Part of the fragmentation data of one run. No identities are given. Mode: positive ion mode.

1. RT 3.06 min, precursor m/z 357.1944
357.1937 999
355.1814 183
355.2123 149
341.1980 120
339.1830 91
105.0389 77
161.0759 77
119.0575 72
133.0772 59
121.0743 54
117.0416 44
214.1528 44
149.0693 43
157.0769 43
160.9557 42
299.1429 42
355.1296 42
317.1564 37
211.1269 36
183.0902 35
281.1785 34
107.0554 33
125.0691 33
299.1857 33
257.1385 32
110.0774 32
323.1621 32
203.0602 31
300.1571 31
179.0515 31
169.0742 30
218.1116 30
137.0671 29
187.1283 28
142.0486 27

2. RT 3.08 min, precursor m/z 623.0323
623.0319 999
540.0045 838
477.9859 323
558.0156 263
475.9899 189
393.9640 176
455.9823 158
413.9709 118
415.9660 112
541.0068 105
331.9436 88
351.9501 78
289.9316 66
457.9796 54
269.9232 38
353.9461 36
395.9594 36

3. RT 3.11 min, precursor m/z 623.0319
623.0314 999
540.0035 779
477.9852 281
558.0143 254
475.9897 166
393.9639 152
455.9834 135
413.9705 95
541.0075 88
415.9658 88
331.9437 77
351.9515 57
457.9790 53
289.9299 52
269.9239 36

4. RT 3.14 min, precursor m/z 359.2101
359.2105 999
313.1660 312
357.1937 256
327.1802 74
107.0552 73
314.1677 62
159.0936 60
105.0390 57
341.2001 56
145.0756 48
119.0572 47
131.0588 44
164.0579 42
93.0374 40
133.0730 34
142.0524 34
171.0939 32
169.0787 30
301.1358 28
181.0797 27
157.0801 25
295.1532 25
161.1054 25
243.1212 24
91.0214 24
95.0527 24
143.0592 24
147.0884 23
301.1638 23
121.0671 22
283.1518 22
125.0680 20
185.1101 20
199.1297 19
173.1103 18
299.1833 18

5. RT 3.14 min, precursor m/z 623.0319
623.0317 999
540.0044 745
477.9857 273
558.0151 241
475.9900 166
393.9636 165
455.9836 138
413.9708 95
415.9674 92
541.0079 92
331.9435 79
351.9511 52
457.9807 48
289.9301 46
353.9465 36

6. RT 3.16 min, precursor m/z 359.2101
313.1657 999
359.2106 399
327.1823 204
314.1693 176
357.1935 143
341.1986 89
283.1534 48
133.0750 47
119.0568 43
301.1660 41
261.1309 41
145.0764 39
131.0590 34
285.1328 34
164.0572 31
121.0738 31
315.1714 29
175.0872 28
243.1183 28
295.1524 28
299.1514 28
107.0547 26
147.0914 24
173.1113 24
157.0759 24
143.0594 23
105.0387 23
342.2042 22
171.0933 22
247.1134 21
328.1852 21

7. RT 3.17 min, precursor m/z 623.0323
623.0319 999
540.0040 850
477.9858 288
558.0133 275
393.9634 192
475.9891 177
455.9834 155
413.9702 119
415.9656 117
541.0097 91
331.9439 85
351.9493 57
457.9787 55
289.9301 53
290.9144 40
353.9449 39

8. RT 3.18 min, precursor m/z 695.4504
359.2102 999
313.1661 314
360.2135 221
341.1986 135
357.1946 110
361.2237 100
342.2052 85
314.1696 60
327.1825 46
283.1529 27
358.1978 26
299.1495 21

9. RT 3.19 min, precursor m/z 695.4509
359.2100 999
313.1659 341
360.2140 235
341.1989 185
357.1945 149
361.2248 126
342.2051 111
314.1695 67
327.1823 49
358.1988 39
283.1529 33
343.2104 28
299.1500 28
261.1303 23
285.1334 23
247.1143 21
362.2291 21
693.4341 21
133.0357 20

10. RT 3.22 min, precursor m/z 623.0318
623.0319 999
540.0037 721
477.9847 299
558.0159 246
475.9898 160
393.9633 149
455.9817 139
415.9654 94
413.9712 91
541.0077 89
331.9433 80
351.9507 61
289.9312 59
457.9784 47
478.9828 36

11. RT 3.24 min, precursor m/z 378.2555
165.0682 999
163.0518 805
333.1957 745
203.0876 637
301.1681 472
177.0697 439
151.0513 405
273.1711 286
283.1568 280
191.0860 233
189.0700 232
205.1030 162
135.0550 144
149.0715 141
166.0716 121
334.1981 105
255.1586 99
204.0914 98
302.1712 92
273.1358 91
217.1038 90
107.0556 88
137.0699 82
109.0710 82
164.0558 75
175.0532 75
139.0861 65
359.2085 60
175.0884 60
178.0717 54
284.1587 53
190.0740 50
245.1368 50
151.0884 50
185.0753 49
163.0888 48

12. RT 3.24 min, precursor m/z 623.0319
623.0318 999
540.0037 749
477.9842 271
558.0148 237
393.9635 155
475.9894 152
455.9820 128
413.9698 110
415.9667 94
331.9424 84
541.0054 82
289.9301 49
351.9503 48
457.9757 43
353.9477 37

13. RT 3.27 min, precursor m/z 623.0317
623.0320 999
540.0037 912
477.9849 354
558.0153 281
475.9892 206
393.9627 202
455.9825 170
415.9673 129
413.9701 110
541.0074 96
331.9427 93
289.9301 68
351.9494 63
457.9770 49
395.9598 44
353.9456 41
269.9214 38

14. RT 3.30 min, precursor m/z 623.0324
623.0320 999
540.0040 759
477.9855 295
558.0149 238
393.9627 168
475.9889 156
455.9826 145
413.9714 109
415.9660 86
331.9433 82
541.0078 82
351.9499 51
289.9301 50
343.2166 44
457.9791 44

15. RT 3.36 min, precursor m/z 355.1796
355.1801 999
119.0574 383
93.0386 319
105.0396 231
149.0689 214
341.2018 187
159.0927 182
353.1574 156
107.0526 154
327.1809 151
175.0895 150
91.0205 138
157.0763 138
299.1464 135
79.0206 132
133.0734 128
161.1103 122
101.0310 121
109.0695 119
135.0536 117
275.1441 114
337.1581 114
121.0727 111
163.0849 106
169.0276 101
181.0381 101
259.1552 101
116.0325 98
309.1425 98
259.0743 94
208.1072 93
123.0515 92
175.0526 91
215.0372 91
167.0179 88
203.0469 88

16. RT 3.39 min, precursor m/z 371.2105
371.2094 999
369.1625 765
315.1425 409
149.0323 297
329.1864 284
353.9499 283
109.0713 263
229.9011 258
355.1732 232
95.0532 228
327.1840 228
355.9432 228
97.0349 216
71.0132 214
219.0886 207
119.0574 204
123.0509 191
307.9850 186
91.0212 172
279.9640 169
145.0717 160
206.9316 158
117.0402 153
161.0738 153
247.9223 153

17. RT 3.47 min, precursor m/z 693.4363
359.2096 999
357.1936 899
375.2422 680
259.1154 340
693.4377 325
358.1990 241
355.1780 232
360.2127 224
341.1988 214
376.2460 172
343.1789 170
623.3917 148
329.1992 147
343.2136 146
361.2216 121
342.2052 120
204.0932 106
339.1828 79
260.1198 55
175.0883 52
624.3937 51
191.0833 51
373.1880 50
691.4247 49
356.1801 48
259.1506 42
376.2086 38
373.2303 36
377.2444 35
330.1998 32
161.0701 31
344.1810 31
375.1727 31
189.1047 30
327.1831 29
344.2192 28

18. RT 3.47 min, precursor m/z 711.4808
375.2422 999
359.2105 308
376.2466 257
357.1935 246
373.1888 76
360.2127 76
358.2011 71
377.2251 60
355.1772 57
361.2211 56
341.1982 48
343.2095 42
342.2062 40
373.2262 30
374.1903 27
345.1891 24
356.1817 23
259.1167 23
344.2182 22
361.1855 21
378.2209 20

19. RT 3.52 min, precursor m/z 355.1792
355.1777 999
107.0557 228
133.0732 203
95.0525 195
159.0912 159
109.0353 159
105.0399 156
119.0572 156
91.0222 143
93.0382 137
149.0727 136
155.0595 133
123.0895 125
325.1660 122
81.0353 117
137.0723 116
169.0793 111
121.0729 110
157.0747 108
339.1867 105
283.1565 100
311.1466 100
143.0610 93
122.0774 92
151.0893 85
201.1098 83
106.0423 78
131.0581 77
135.0914 77
341.2043 77
135.0564 77
171.0932 75
176.9993 71
273.0891 71
177.0667 68
109.0725 67

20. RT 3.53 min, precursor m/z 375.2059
315.1452 999
316.1473 125
375.2077 101
373.2257 50
373.1891 47
203.0861 46
359.2118 45
343.1765 44
317.1551 30
289.1284 27
163.0502 24
131.0575 21

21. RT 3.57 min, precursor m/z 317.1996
119.0570 999
159.0932 822
107.0559 805
105.0393 804
145.0752 754
133.0752 696
161.0722 668
131.0582 628
93.0377 564
171.0940 545
165.0678 523
121.0730 515
147.0927 514
157.0768 494
143.0596 459
173.1105 452
149.0709 451
185.1106 389
161.1085 380
81.0364 375
95.0536 369
135.0545 362
169.0784 361
183.0956 356
123.0535 350
91.0218 339
197.1115 325
175.0897 311
109.0713 309
156.0692 296
117.0420 288
155.0603 271
109.0345 261
135.0900 261
121.0365 258
211.1289 253

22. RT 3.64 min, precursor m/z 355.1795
355.1783 999
105.0420 222
119.0582 191
149.0712 172
93.0398 155
173.1104 153
163.0896 141
121.0707 136
131.0608 133
201.0242 115
137.0701 110
145.0761 108
339.1858 108
79.0199 107
133.0741 98
109.0714 97
182.0920 96
175.0868 95
265.0540 94
313.1669 94
107.0554 92
157.0798 91
159.0930 86
169.0740 84
91.0204 83
143.0611 80
195.0170 80
211.1295 79
124.9644 78
341.2012 78
229.0551 71
173.0299 70
145.0395 67
159.0522 66
135.0907 65
155.0151 63

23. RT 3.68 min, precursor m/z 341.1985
341.1982 999
339.1841 163
240.2155 150
325.2011 94
323.1871 87
131.0577 79
147.0887 77
142.9779 68
119.0563 60
211.1289 54
159.0942 52
145.0745 51
183.0945 51
133.0734 49
105.0390 49
123.0544 49
161.0724 48
155.0630 47
187.1280 46
135.0883 43
137.0727 43
169.0782 43
173.1083 41
109.0364 39
142.0491 39
279.1050 37
159.0594 36
253.0607 35
147.0553 34
93.0381 33
95.0529 33
157.0782 33
159.0128 32
185.1104 32
149.1060 32
227.1614 31

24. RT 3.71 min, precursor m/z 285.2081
119.0577 999
105.0394 947
159.0938 905
133.0746 846
171.0936 796
147.0932 758
227.1637 715
145.0767 623
157.0778 568
131.0585 543
173.1093 530
107.0561 506
183.0950 482
185.1123 445
121.0727 435
211.1277 406
143.0592 400
169.0786 383
187.1278 353
149.1096 330
161.1080 307
199.1289 288
175.0896 274
81.0365 272
155.0626 269
91.0224 261
93.0368 260
285.2054 245
197.1134 232
156.0697 224
135.0527 219
267.1947 216
142.0498 199
184.1022 197
170.0838 186
209.1111 185

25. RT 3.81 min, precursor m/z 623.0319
623.0314 999
540.0039 870
477.9857 316
558.0150 269
393.9633 198
475.9894 189
455.9836 183
415.9667 128
413.9695 118
331.9439 105
541.0068 101
351.9505 75
457.9778 57
478.9868 45
289.9304 43
395.9587 40
353.9460 39
559.0175 38
290.9147 35

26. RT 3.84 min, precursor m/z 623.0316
623.0322 999
540.0044 825
477.9859 304
558.0157 268
475.9901 184
393.9628 170
455.9829 162
413.9706 116
415.9666 106
541.0065 99
331.9427 94
351.9510 64
289.9308 58
269.9232 48
478.9863 44
457.9773 43
353.9469 37
559.0184 36

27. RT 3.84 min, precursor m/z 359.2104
359.2101 999
357.1946 840
133.0736 89
157.0773 71
145.0751 55
327.1825 49
159.0917 49
107.0571 40
191.0871 36
317.1981 34
339.1848 33
341.1951 32
143.0592 31
169.0771 31
299.1830 30
199.1273 30
342.2022 29
342.2292 27
163.0905 27
161.0701 26
119.0584 25
210.1209 25
275.1528 25
325.1646 23
131.0589 23
315.1837 23
197.1146 22
109.0719 22
121.0731 21
135.0901 21
147.0912 20
173.1110 19
159.0537 19
81.0357 18
175.1264 18
147.0553 18

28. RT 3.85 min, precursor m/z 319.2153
119.0571 999
133.0746 885
145.0769 801
105.0398 714
107.0555 706
159.0927 648
173.1098 632
121.0731 629
157.0779 625
147.0920 614
135.0909 516
131.0582 500
149.0711 465
175.0903 464
171.0940 446
109.0352 438
93.0379 438
143.0593 375
91.0227 346
161.0732 342
161.1084 334
185.1117 332
197.1129 296
95.0532 290
199.1287 267
155.0599 257
123.0527 254
109.0717 247
147.0563 244
81.0358 241
227.1609 235
135.0538 233
169.0776 222
163.0888 219
121.0365 201
95.0181 200

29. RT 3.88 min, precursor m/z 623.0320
623.0314 999
540.0037 772
477.9851 303
558.0152 248
475.9900 160
393.9626 148
455.9825 129
413.9712 107
415.9658 97
541.0072 85
331.9442 79
351.9499 60
457.9768 46
289.9305 43
269.9227 39

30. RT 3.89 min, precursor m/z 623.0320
623.0318 999
540.0035 745
477.9863 281
558.0148 249
455.9832 174
475.9901 174
393.9637 152
415.9665 106
541.0073 100
413.9699 96
331.9439 91
351.9517 73
289.9309 49
457.9779 46
478.9843 37
353.9462 37
559.0155 36
395.9604 34

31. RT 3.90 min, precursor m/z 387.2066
387.2068 999
285.1688 755
124.9938 200
286.1721 147
329.1614 24
327.1781 21
107.0559 18
385.1942 17
133.0731 17
385.2253 15
123.0525 15

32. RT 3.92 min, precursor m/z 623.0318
623.0315 999
540.0035 801
477.9850 285
558.0145 252
475.9895 177
393.9632 162
455.9827 140
415.9668 110
413.9708 105
331.9424 90
541.0056 86
351.9510 66
457.9784 51
289.9308 50
559.0204 38
353.9461 35

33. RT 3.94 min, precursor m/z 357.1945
357.1940 999
355.1791 168
327.1812 117
131.0585 76
119.0567 69
355.2154 64
317.1983 59
156.0697 57
299.1843 56
105.0380 54
339.1763 52
191.0867 49
91.0225 47
163.0510 43
183.0950 41
147.0928 40
213.0590 37
148.0611 37
223.1279 37
331.2249 37
145.0723 36
107.0536 34
325.2075 34
165.0667 34
329.1967 33
301.1697 32
147.0548 31
342.2044 31
121.0736 30
159.0912 30
135.0527 30
192.0940 30
286.1380 30
171.0959 29
341.1937 29
265.1013 28

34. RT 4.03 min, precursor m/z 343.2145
341.1990 999
343.2146 957
133.0741 96
157.0768 72
159.0944 68
145.0773 64
199.1297 57
81.0365 55
107.0562 53
119.0556 52
121.0732 52
143.0603 51
93.0387 51
327.2175 49
169.0785 48
131.0585 44
147.0911 40
161.1081 40
173.1098 36
95.0565 35
155.0609 33
171.0926 33
187.1260 32
227.1646 32
267.1957 31
175.1267 30
135.0921 29
175.0903 29
109.0721 28
328.2529 27
142.0525 26
241.1736 25
91.0210 25
105.0385 25
185.1102 25
213.1470 24

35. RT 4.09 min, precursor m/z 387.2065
387.2061 999
285.1705 721
124.9931 210
286.1727 168
385.2256 135
131.0577 80
385.1926 64
119.0574 63
325.2002 57
327.1846 53
135.0919 45
95.0545 43
359.1772 43
355.1851 42
344.2162 40
343.1924 39
357.1883 38
135.0520 38
147.0897 35
173.1104 35
149.0714 32
325.1720 31
171.0939 30
157.0748 29
329.1695 27
125.0665 25
229.0997 25
367.2134 25
175.0540 23
326.2059 23
193.0354 22
287.1494 22
213.1162 21
277.0675 21
111.0503 21
124.9685 21

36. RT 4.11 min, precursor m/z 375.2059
315.1818 999
373.2253 217
316.1860 148
375.2060 67
357.1961 39
359.2076 38
145.0770 32
105.0397 23
341.2005 21
317.1934 21

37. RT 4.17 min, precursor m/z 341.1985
341.2000 999
339.1824 220
119.0567 163
159.0943 133
157.0778 132
121.0724 114
187.1290 114
143.0630 87
171.0946 85
197.1121 78
135.0901 67
133.0753 67
145.0746 67
285.2095 66
181.0833 62
107.0565 58
131.0581 56
117.0389 55
183.1000 52
184.1045 52
209.1139 52
212.1381 52
284.1557 50
161.1094 50
128.0381 49
142.9749 48
170.0889 46
203.0852 46
211.1282 45
303.1520 45
167.0128 44
323.1836 44
251.0950 43
149.0630 43
155.0626 43
93.0382 42

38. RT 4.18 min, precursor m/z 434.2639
370.2628 999
434.2635 633
218.1340 409
371.2660 247
286.2014 185
350.2024 171
150.0639 120
219.1384 79
419.2385 50
351.2074 32
287.2080 30
136.0481 27
372.2712 21

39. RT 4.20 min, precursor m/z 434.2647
370.2633 999
434.2643 614
218.1342 393
350.2027 272
371.2701 260
286.2003 219
150.0654 135
375.1768 101
287.2030 84
157.0770 77
165.0690 66
352.2537 65
419.2393 64
191.0849 64
351.2032 64
395.3241 61
107.0558 55
383.1799 52
169.0782 49
413.3338 48
145.0753 47
195.0938 46
211.1319 39
372.2662 38
373.2211 37
356.2146 37
136.0453 36
357.1616 36
84.9266 34
273.1689 34
219.1372 34
133.0743 32
177.0712 31
159.0924 31
93.0377 31
267.0750 30

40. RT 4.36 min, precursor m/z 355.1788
355.1787 999
130.9747 48
293.0425 42
147.0061 31
158.9727 30
91.0222 26
105.0391 26
119.0562 25
148.9871 25
339.1869 24
145.0770 23
131.0586 23
107.0552 22
121.0738 20
151.0869 19
123.0890 18
98.9424 17
315.1509 16
156.0103 16
123.0537 16
79.0205 15
311.0528 15
191.0031 14
171.0947 14
133.0751 14
341.1998 14
353.1581 14
170.9725 13
203.0038 13
95.0205 12
81.0357 12
333.1648 12
156.0680 12
147.0954 11
109.0726 11
112.9607 11

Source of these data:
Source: Sarcophyton trocheliophorum
Mass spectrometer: maXis
Material: soft coral crude extract
Extract: dichloromethane-methanol (1:1)
Setting: KB Channel
Latitude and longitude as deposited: 7.31 N, 134.52 E
Method: C18 reverse phase, ESI positive, maXis
Study: Sarcophyton coral samples from Palau
Tags: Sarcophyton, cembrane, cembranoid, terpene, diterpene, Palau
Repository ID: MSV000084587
